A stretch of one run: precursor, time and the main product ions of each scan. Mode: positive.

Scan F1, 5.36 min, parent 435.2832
93.0652[1661]
109.0629[1864]
121.0413[3796]
139.0484[1898]
142.1303[2169]
149.1308[1729]
170.9676[1661]
176.1114[2034]
195.0733[1763]
195.1428[1661]
207.0973[1967]
219.1713[1729]
239.1317[1694]
266.2048[1967]
275.1994[2169]
279.2420[2034]
305.1210[2238]
313.0490[2407]
317.1257[1831]
319.1526[2000]
333.1440[1932]
342.1362[1932]
351.1548[1661]
355.1230[1694]
360.2117[1831]
364.1500[1932]
369.1199[1661]
369.1811[1831]
382.1881[1864]
385.7368[1661]
417.2759[7119]
418.2846[2169]
433.2523[2034]
433.2823[1967]
433.7361[1864]
435.2867[10000]

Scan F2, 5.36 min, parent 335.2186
111.1176[840]
123.1191[1292]
150.9836[1311]
168.0474[738]
170.9910[922]
179.1031[594]
194.1210[861]
199.0881[410]
211.0627[840]
217.0873[1086]
227.0577[1147]
235.1018[799]
235.1781[922]
239.0056[1188]
251.1210[553]
255.0946[901]
258.2064[820]
266.2084[3997]
269.1809[799]
269.2724[779]
280.1840[799]
280.2573[738]
287.2639[717]
288.1923[758]
290.2128[984]
295.1771[942]
301.1600[594]
315.7202[922]
317.2001[901]
319.1917[553]
319.2273[1229]
328.1788[738]
333.1113[840]
333.2012[2192]
333.3256[738]
335.2185[10000]

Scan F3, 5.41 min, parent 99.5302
78.9984[10000]
79.0187[7246]
88.0019[9565]
88.0243[1884]
97.0291[8115]
97.9899[7534]

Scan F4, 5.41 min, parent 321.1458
125.9350[1541]
161.0625[929]
167.0476[587]
171.1078[1589]
171.1287[782]
176.0820[2152]
183.1740[1296]
185.1051[1076]
191.1348[1125]
196.9957[1223]
197.1409[856]
209.0433[1467]
212.0611[1125]
219.0914[734]
225.1481[1174]
245.0723[1174]
247.1656[905]
251.0811[1711]
259.1694[1149]
261.0600[1149]
261.1179[1174]
263.0768[1247]
263.7584[1272]
270.1184[1663]
275.1626[1149]
277.0973[905]
278.1817[1687]
279.1285[831]
280.0270[856]
283.0993[1174]
290.1649[1370]
299.1597[1711]
299.7004[1027]
305.2105[1002]
305.2696[1467]
321.1460[10000]

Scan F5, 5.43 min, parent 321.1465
84.0920[1218]
107.0498[861]
114.1356[1030]
125.9357[1576]
133.0662[861]
160.0589[1471]
171.1001[735]
176.0873[756]
181.0873[1113]
190.1593[1135]
191.0303[966]
195.1175[1155]
197.0991[1512]
214.1093[1071]
214.1326[798]
218.1616[1155]
227.1024[798]
239.1714[1008]
245.0671[1050]
257.1932[1261]
259.0958[756]
259.1695[1198]
261.1758[1282]
262.2190[1240]
264.0850[1050]
267.1729[1407]
275.1990[924]
278.1386[1302]
285.1827[988]
302.0790[819]
302.2208[1030]
303.1384[924]
304.2031[1071]
319.1451[945]
319.3051[714]
321.1470[10000]

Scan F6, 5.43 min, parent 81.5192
79.0169[10000]

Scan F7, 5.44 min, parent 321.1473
85.0977[961]
97.0289[706]
127.1058[735]
149.0237[826]
149.9605[796]
153.1209[571]
157.0866[856]
160.0790[660]
161.0651[916]
176.0821[796]
177.0553[390]
183.1716[315]
198.0587[450]
220.1533[751]
221.1525[735]
224.2204[766]
228.0602[886]
233.9038[646]
257.1983[901]
261.1084[751]
261.2177[465]
262.1674[435]
263.1738[766]
268.1724[901]
288.1705[856]
295.0810[856]
303.1350[721]
303.1974[976]
311.1570[676]
315.0695[766]
319.2069[811]
319.2767[601]
321.1476[10000]

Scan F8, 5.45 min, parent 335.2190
90.9765[1361]
111.0839[692]
136.0768[938]
148.1213[1161]
163.1073[714]
164.0644[1786]
198.1259[603]
199.1413[1227]
211.0856[1005]
219.1004[1339]
221.1170[1361]
223.1072[1451]
227.1324[781]
229.1434[1608]
247.0719[781]
251.1648[781]
251.1964[1161]
266.2142[938]
289.1895[759]
291.1920[960]
297.2387[848]
301.2149[692]
304.1199[1071]
308.1557[938]
316.8808[536]
317.1749[960]
319.1842[938]
319.2262[893]
323.2576[1541]
333.1902[1138]
333.3159[1205]
335.2165[10000]

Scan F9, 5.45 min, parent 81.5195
79.0166[10000]
79.1656[1379]

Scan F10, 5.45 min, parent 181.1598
109.1064[2328]
111.0755[1121]
115.0027[2328]
123.0417[948]
123.1168[1638]
135.1174[2328]
139.0482[2112]
139.1046[1337]
140.8848[1164]
141.9569[1379]
154.0261[2069]
181.1563[10000]

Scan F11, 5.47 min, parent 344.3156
97.1152[2905]
107.0806[1925]
133.1030[2000]
157.1165[1584]
159.0960[2189]
163.0056[2529]
185.1106[1736]
197.0879[1660]
223.1488[2981]
225.7577[1622]
240.2312[2302]
244.0467[2151]
259.0990[1887]
269.1447[1736]
277.2962[1887]
279.1585[2302]
279.2882[1849]
289.2672[1547]
291.2746[1812]
306.2824[1774]
307.2803[1812]
308.2998[10000]
309.2815[3999]
310.1713[1584]
310.2975[3623]
324.1635[1962]
326.3078[5923]
327.2011[3508]
327.3119[2264]
328.1495[1622]
328.1988[2113]
328.2190[1622]
328.2649[1660]
328.3153[3132]
341.1281[2000]
342.3972[2227]

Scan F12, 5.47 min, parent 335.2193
82.0279[1460]
90.9784[1488]
107.0806[1570]
123.0483[1350]
123.0814[1267]
163.1098[1460]
165.1215[1350]
166.1332[1130]
167.0656[1515]
177.1559[2010]
180.9267[1240]
187.0789[1818]
189.1151[1570]
202.1039[1185]
202.2369[1350]
205.0457[1157]
206.1101[1295]
212.2264[1185]
219.0974[1901]
219.1740[1074]
227.0604[1515]
236.1035[1625]
247.1532[1102]
259.2015[1240]
266.2123[1653]
293.1218[1763]
293.1764[1295]
297.2455[1322]
302.6846[1570]
314.2257[1185]
316.2469[1515]
317.1111[1736]
323.6620[1901]
333.1679[1598]
333.2066[4436]
335.2172[10000]

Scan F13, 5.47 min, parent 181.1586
95.0803[1423]
95.9790[1490]
109.1004[1722]
121.1022[1655]
123.1178[1523]
125.0989[2417]
125.1389[861]
135.1173[2053]
140.9580[629]
141.9640[1292]
156.9370[1688]
163.1518[2020]
177.0208[1060]
181.1555[10000]

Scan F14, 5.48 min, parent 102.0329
78.9939[757]
79.0171[10000]
82.0207[1528]
84.9630[629]
88.0221[7686]
88.0654[343]
89.0205[1000]
90.8759[329]
91.0244[1914]
92.0045[900]
97.0277[3513]
97.1152[486]
102.0335[1014]

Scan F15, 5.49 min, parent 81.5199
79.0184[10000]
79.0594[926]
79.0789[648]

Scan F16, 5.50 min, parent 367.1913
99.0884[1616]
106.0411[2122]
142.0945[1650]
161.1384[1482]
172.1405[1515]
177.1242[2054]
200.9682[1448]
237.1230[1818]
246.2030[1650]
249.1786[1246]
264.1563[1818]
264.2372[1616]
266.1559[1246]
267.1503[2020]
273.2064[1346]
285.2433[2222]
287.1624[1246]
289.0508[2054]
290.1414[1448]
293.3026[2020]
297.1016[2122]
311.1273[2020]
319.0812[1515]
320.2626[1683]
321.2021[2524]
322.0959[1482]
324.0741[1986]
324.6548[1852]
342.1617[2290]
343.1289[1818]
347.9250[1953]
349.1883[1986]
365.1924[5049]
365.2325[3098]
365.2640[1683]
367.1868[10000]

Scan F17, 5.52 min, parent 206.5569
88.9585[1238]
91.9396[961]
93.0037[998]
104.8762[814]
105.0337[9077]
106.0394[924]
125.9821[1238]
142.1182[943]
160.1068[1091]
160.9898[1848]
171.0819[1053]
177.0354[1331]
179.0004[3364]
179.1456[850]
182.9939[721]
184.1912[1349]
192.0330[1035]
194.1070[998]
195.0477[10000]
196.0500[1127]
197.0111[4214]
198.9700[980]
199.0149[906]
199.0627[850]
204.0530[2551]

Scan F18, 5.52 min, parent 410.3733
95.0851[833]
103.8474[773]
109.1012[1316]
111.1191[688]
121.1045[749]
123.1142[712]
147.1154[701]
151.1547[676]
171.1600[773]
179.1751[701]
184.1701[761]
186.1953[773]
198.9925[822]
212.2003[797]
224.2353[701]
236.1891[761]
245.0956[688]
258.0782[737]
266.0909[712]
303.1246[918]
321.3199[809]
331.2863[1099]
332.3159[688]
333.3076[833]
338.3483[1147]
348.3301[1992]
350.3423[966]
358.3118[1244]
359.3062[1570]
367.3646[1281]
376.3223[5640]
377.3204[2573]
385.7911[688]
393.3744[797]
408.3380[773]
410.3745[10000]

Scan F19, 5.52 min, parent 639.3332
117.0899[1366]
147.0381[1157]
166.0537[1138]
169.1300[1252]
192.1102[1100]
211.0905[1138]
257.1614[1157]
265.1664[1157]
269.1513[1385]
280.0605[1196]
281.1273[1100]
317.1608[1348]
320.1628[1234]
321.1419[1954]
322.1362[1252]
323.1499[1348]
325.1396[1138]
325.1812[1157]
325.1902[1138]
326.1661[1119]
333.1763[1138]
334.0924[1499]
337.1046[3948]
337.1587[1119]
338.1102[2771]
361.2168[1082]
363.1750[1290]
369.2024[1177]
385.1581[1385]
398.2187[1100]
497.2433[1215]
514.5165[1119]
596.3259[1157]
607.3405[1177]
637.3632[1519]
639.3392[10000]

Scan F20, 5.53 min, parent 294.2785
81.0753[785]
97.0985[859]
105.0331[963]
105.0719[726]
109.1029[874]
111.0776[800]
123.1168[1022]
135.1197[829]
140.1134[682]
149.0577[1008]
149.1371[770]
156.1377[829]
160.0337[904]
163.1073[859]
168.0704[874]
181.0767[741]
182.1925[459]
185.0294[459]
196.1698[696]
210.2104[637]
211.1724[889]
241.1237[845]
247.0500[756]
253.1463[948]
265.2486[711]
273.0751[874]
273.1198[963]
275.1991[607]
276.2732[667]
277.0411[607]
277.2200[1230]
277.2466[474]
278.2283[607]
283.0928[978]
284.2660[578]
294.2787[10000]

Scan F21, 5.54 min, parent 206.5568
105.0320[10000]
106.0387[2408]
117.0003[650]
125.9818[697]
133.9768[967]
142.0564[760]
151.1545[713]
160.9911[1125]
162.0034[1014]
162.9852[856]
164.1153[967]
165.0830[808]
170.1589[919]
176.1902[1078]
177.1055[1046]
177.1240[729]
179.0001[1141]
179.9908[824]
183.0906[1014]
184.1865[1648]
185.9698[682]
186.0477[951]
187.1169[1046]
194.1040[1062]
195.0469[5308]
197.0403[967]
198.0837[792]
204.0563[2695]
205.0057[808]

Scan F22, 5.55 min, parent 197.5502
105.0338[10000]
106.0362[3181]
155.1023[3125]
156.9618[3010]
160.9905[3579]
175.0772[1193]
177.0393[2727]
178.9928[3296]
195.0458[4546]
195.9411[909]

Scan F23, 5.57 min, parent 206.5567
84.9575[2473]
97.9919[3171]
105.0339[10000]
106.0370[2419]
106.8440[2312]
111.1175[2742]
125.9842[2258]
143.9940[2634]
144.0919[2419]
154.9835[2634]
160.9927[7905]
167.0168[2957]
177.1321[3926]
178.9982[3601]
179.9990[3118]
182.1253[2258]
184.1865[2634]
186.0488[1505]
194.9786[1613]
195.0481[9302]
197.0130[5054]
204.0581[3547]
204.9688[3171]

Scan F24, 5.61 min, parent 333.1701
86.0562[695]
121.0979[695]
135.0480[1035]
135.1174[610]
149.0604[1121]
149.1355[908]
150.0580[638]
151.1082[709]
171.1001[865]
185.1134[567]
193.1183[737]
215.1736[766]
217.1457[936]
218.0999[695]
243.0839[567]
243.1304[723]
253.2139[10000]
254.0781[582]
254.2158[2198]
270.2730[723]
275.1298[865]
277.2465[851]
281.2073[766]
283.0827[610]
293.1321[794]
293.1652[681]
300.1486[780]
301.1010[567]
313.1507[837]
313.1965[709]
314.0953[624]
315.1367[695]
315.1924[681]
317.2423[737]
331.1903[624]
331.3144[1135]

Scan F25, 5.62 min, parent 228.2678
97.0995[1274]
109.0990[1177]
120.8462[1451]
145.9325[1137]
145.9541[961]
150.1360[1000]
151.0398[1098]
159.1136[843]
166.1614[1039]
167.1377[863]
173.1315[1157]
181.0284[1177]
188.9838[373]
192.9718[726]
205.9644[667]
210.1585[706]
223.9344[529]
228.2699[10000]

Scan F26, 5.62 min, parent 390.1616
127.1125[1797]
151.0739[1993]
155.1049[1929]
171.0923[3235]
176.9467[1830]
186.0596[2091]
204.9716[1960]
223.1342[2876]
226.1646[1830]
227.1275[4412]
241.1453[2908]
243.1614[5815]
244.1805[2157]
245.0707[1765]
245.1394[2810]
253.2066[1797]
261.1790[1797]
263.1286[2190]
269.1764[3005]
282.1894[1896]
287.1892[2451]
288.1943[3333]
321.1571[1797]
329.9582[2059]
347.1309[1993]
349.1287[1993]
349.6681[2255]
350.1323[3137]
351.2553[2124]
367.1484[10000]
371.2385[3889]
373.2260[1863]
376.1615[2484]
385.1647[5981]
386.1733[1863]
388.2686[2712]

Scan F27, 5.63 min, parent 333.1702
91.0525[846]
122.0789[876]
125.0745[770]
149.0613[1072]
150.0630[906]
155.0529[1178]
186.8614[665]
193.1240[1057]
197.0098[831]
214.1590[514]
216.1762[801]
243.0840[649]
245.1861[740]
251.2848[468]
252.2954[952]
253.2147[10000]
254.1417[770]
254.2164[2327]
259.0800[574]
277.2135[634]
279.2319[1072]
294.2441[695]
297.2457[589]
299.1600[786]
299.2736[695]
301.1840[1072]
303.1352[604]
313.2319[725]
314.1872[529]
314.3036[740]
315.1227[891]
316.2365[559]
319.3729[604]
331.1597[725]
331.2104[725]
333.1670[815]

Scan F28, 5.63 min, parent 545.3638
117.0543[461]
169.1896[302]
181.0982[359]
185.1297[292]
195.1316[272]
199.1245[292]
230.1177[277]
231.2247[261]
239.1254[292]
240.1668[277]
247.0939[323]
271.1533[364]
273.1713[277]
337.1186[272]
345.2115[256]
357.1547[374]
359.1660[267]
360.1171[297]
361.2002[405]
381.0836[277]
387.2720[343]
392.6900[359]
395.4833[287]
417.2581[328]
427.3022[292]
429.2564[267]
434.2416[267]
442.4836[277]
447.7826[313]
498.4736[287]
503.3159[656]
508.4944[318]
515.0632[261]
542.3271[272]
543.3421[389]
545.3643[10000]

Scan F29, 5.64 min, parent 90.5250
79.0189[4607]
79.0860[478]
80.0180[2423]
88.0214[10000]
89.0168[2218]

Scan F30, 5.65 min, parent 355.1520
85.1007[396]
91.0556[678]
91.0715[424]
93.0575[410]
99.0845[452]
100.1214[374]
111.0369[480]
125.0968[332]
130.0532[417]
142.9386[1469]
144.9318[374]
147.1115[410]
157.1068[332]
159.0761[410]
159.1188[381]
200.0440[367]
209.0494[325]
215.0454[346]
221.1054[473]
224.0896[417]
266.1788[396]
275.2060[410]
287.2032[339]
311.2311[431]
313.1867[2026]
314.1778[374]
315.1935[346]
322.6643[396]
331.1893[1625]
331.3120[671]
332.2012[332]
345.0912[346]
353.1871[473]
353.2308[551]
353.2690[388]
355.1526[10000]

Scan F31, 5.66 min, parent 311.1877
83.0865[2888]
85.0993[6255]
93.0710[2460]
99.1184[2139]
113.0891[3208]
113.1321[5454]
127.1486[2834]
133.1077[2888]
139.0766[3049]
141.0953[3208]
142.9952[2246]
145.0612[2406]
147.1155[3208]
149.1332[3689]
149.9558[2620]
159.1113[2246]
165.1319[3049]
169.1935[2996]
207.1660[2406]
215.9569[2781]
223.1372[3101]
234.1263[3315]
245.0710[2566]
249.1097[2192]
249.2134[2673]
257.1234[6045]
265.2088[2888]
268.2772[2032]
277.2104[2834]
289.1356[2512]
291.2512[2406]
292.2200[2139]
293.2142[4600]
295.2209[3154]
309.1805[3049]
309.2129[10000]

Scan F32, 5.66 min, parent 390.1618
118.9960[1733]
123.1125[1899]
125.0968[2067]
149.0943[1801]
161.1310[2034]
170.9494[2566]
184.0293[1801]
192.1462[1899]
201.1504[1899]
209.1170[2333]
211.1350[2333]
220.9752[1766]
225.1521[4900]
227.1284[2766]
241.1540[4666]
243.1706[2300]
245.0616[1733]
245.1364[1833]
259.1538[1833]
261.1687[1766]
269.1768[2966]
271.1994[1934]
277.1044[1733]
287.1861[9766]
298.2040[2566]
303.1854[2267]
305.2041[3167]
343.2120[1866]
349.9812[2167]
350.1289[2167]
367.1479[10000]
368.1511[1967]
372.1583[1733]
383.2549[2200]
385.1583[3267]
388.2123[2067]

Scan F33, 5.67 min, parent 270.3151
107.9041[326]
112.1290[694]
149.0627[505]
158.1873[1125]
159.1906[620]
160.9921[694]
161.9809[568]
187.1554[326]
191.0663[421]
211.1292[442]
215.1942[610]
219.0682[526]
219.2214[799]
229.2070[536]
243.1245[557]
244.2834[526]
247.0940[589]
249.1191[694]
253.2194[484]
254.2910[547]
258.1520[610]
267.9416[452]
270.3150[10000]

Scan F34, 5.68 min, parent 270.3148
130.9967[543]
149.1257[346]
153.0889[593]
158.1886[543]
161.0045[247]
171.9864[395]
189.1645[654]
228.9206[568]
229.2077[580]
230.2112[654]
232.1508[975]
235.1412[148]
239.0761[494]
253.1083[667]
270.3135[10000]

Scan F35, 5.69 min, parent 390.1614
99.0825[2605]
128.1491[2418]
154.1002[2418]
157.0891[2512]
171.1038[2279]
178.0976[2372]
180.9428[2512]
217.1135[3210]
223.1419[2372]
225.1517[2837]
227.1324[2559]
242.1640[3628]
243.1590[8325]
247.1595[2744]
261.1534[2372]
263.0996[2325]
287.1894[3999]
301.1113[2418]
307.1573[2651]
320.1877[3489]
325.2359[2279]
331.1849[2186]
346.8974[2186]
349.1313[4604]
350.1901[2325]
351.1770[2791]
367.1494[10000]
367.1949[2605]
368.1511[4790]
369.1461[2559]
378.7134[2837]
383.1999[2605]
383.2350[2418]
386.1860[2233]
388.2542[3953]
388.3048[2791]

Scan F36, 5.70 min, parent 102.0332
79.0164[7529]
88.0234[10000]
97.0283[3708]
99.0744[879]
100.0350[1951]
102.0340[1786]

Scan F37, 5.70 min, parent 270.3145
90.0524[1448]
151.1129[1063]
158.1894[407]
159.2012[928]
175.8575[995]
187.1441[1222]
206.1584[701]
209.1295[1041]
211.2039[1108]
212.1972[769]
222.1211[1381]
223.2199[837]
225.2285[1108]
226.1015[746]
230.2290[1177]
233.1857[973]
239.1096[1267]
247.0684[1403]
260.1538[950]
267.0913[1267]
268.2994[634]
270.3133[10000]

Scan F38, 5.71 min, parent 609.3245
97.0680[1887]
171.1012[1000]
179.1096[1207]
188.1337[981]
193.0904[1151]
210.0947[1019]
211.0919[1718]
212.0899[1245]
227.0482[981]
248.1049[981]
309.1973[1132]
321.1174[1019]
346.1634[1000]
350.3155[1019]
358.1515[1170]
359.1804[1094]
391.2472[1075]
395.2372[1359]
421.2208[1094]
431.2806[1038]
437.2146[1359]
450.7642[1038]
489.2997[1226]
496.2313[1207]
559.2128[1038]
580.8411[1189]
585.5559[1094]
591.8139[1000]
598.7819[1019]
599.2934[1094]
601.3219[1094]
606.2878[1680]
606.3529[1151]
607.3378[1377]
607.3719[2773]
609.3221[10000]

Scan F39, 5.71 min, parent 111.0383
87.0021[4861]
88.0037[6665]
96.0589[4028]
97.0268[10000]
100.0089[9443]

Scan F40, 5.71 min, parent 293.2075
95.0472[8306]
99.0764[6357]
107.0846[3220]
109.1000[4746]
125.0975[5591]
141.0689[5083]
151.1104[5000]
152.0710[4321]
155.1419[1356]
158.9352[3389]
159.1184[3728]
163.1452[3813]
166.9677[4321]
167.1452[3728]
175.1035[4915]
175.1640[5425]
177.1213[5254]
179.1427[5171]
196.1751[3813]
213.1201[3220]
214.1091[2203]
217.1836[2795]
219.1737[4153]
223.1278[3645]
233.1873[3306]
236.2041[3135]
248.1551[5337]
254.1032[4153]
257.2728[4067]
276.2086[3220]
277.2079[6104]
281.1269[4575]
291.2810[2034]
293.2105[10000]

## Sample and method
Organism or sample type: Homo sapiens
Mass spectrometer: maXis
Time: 4 months after first collection (Time2)
Material: hand skin swab
Method: maXis Impact, ESI positive
Extract: ethanol-water (1:1)
Data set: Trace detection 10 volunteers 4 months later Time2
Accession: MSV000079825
